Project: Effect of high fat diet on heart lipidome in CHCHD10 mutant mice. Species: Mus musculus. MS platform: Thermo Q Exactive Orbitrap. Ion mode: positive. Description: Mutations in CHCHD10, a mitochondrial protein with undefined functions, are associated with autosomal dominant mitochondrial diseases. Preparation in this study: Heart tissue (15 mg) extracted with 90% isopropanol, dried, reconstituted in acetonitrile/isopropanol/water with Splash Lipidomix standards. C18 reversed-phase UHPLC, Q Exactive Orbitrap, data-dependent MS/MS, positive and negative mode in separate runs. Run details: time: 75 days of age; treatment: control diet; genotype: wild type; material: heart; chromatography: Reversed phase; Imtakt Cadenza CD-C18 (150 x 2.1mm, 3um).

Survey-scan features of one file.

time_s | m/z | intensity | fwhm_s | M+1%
301 | 516.305 | 4.6e5 | 7 | -
301 | 626.391 | 3.7e5 | 6 | -
301 | 699.408 | 3.5e5 | 7 | -
304 | 675.299 | 6.5e5 | 11 | 48
304 | 800.570 | 3.6e5 | 6 | -
304 | 653.293 | 2.9e5 | 9 | -
305 | 399.329 | 4.2e5 | 8 | -
308 | 572.297 | 5.7e5 | 8 | 41
308 | 756.545 | 3.7e5 | 7 | 57
308 | 371.162 | 2.9e5 | 7 | -
309 | 491.275 | 3.0e5 | 6 | -
311 | 332.330 | 1.4e6 | 8 | 23
311 | 655.314 | 3.5e5 | 8 | 41
311 | 340.320 | 2.9e5 | 6 | -
312 | 550.326 | 8.7e5 | 7 | 21
312 | 509.286 | 5.1e5 | 7 | -
313 | 1111.669 | 4.4e6 | 6 | 74
313 | 1093.620 | 2.3e6 | 7 | 61
313 | 1135.669 | 1.2e6 | 6 | 58
313 | 1133.649 | 7.6e5 | 6 | 76
313 | 712.519 | 7.5e5 | 8 | 40
314 | 596.333 | 6.2e6 | 7 | 37
314 | 385.272 | 6.1e6 | 8 | 27
314 | 1087.669 | 6.1e6 | 6 | 60
314 | 1069.622 | 5.5e6 | 6 | 51
314 | 1051.575 | 5.3e6 | 7 | 55
314 | 564.248 | 3.2e6 | 8 | 31
314 | 1091.604 | 2.4e6 | 7 | 57
314 | 1073.558 | 1.5e6 | 8 | 65
314 | 1115.602 | 1.4e6 | 7 | 45
314 | 1109.650 | 9.4e5 | 7 | 71
314 | 1037.654 | 9.1e5 | 7 | 62
314 | 632.226 | 3.5e5 | 9 | -
315 | 1113.584 | 4.9e5 | 7 | -
315 | 1107.575 | 4.1e5 | 5 | -
315 | 1019.607 | 3.5e5 | 8 | -
315 | 1095.539 | 3.3e5 | 7 | -
315 | 554.289 | 2.8e5 | 7 | -
316 | 570.256 | 1.1e6 | 16 | 29
316 | 532.279 | 1.0e6 | 12 | 31
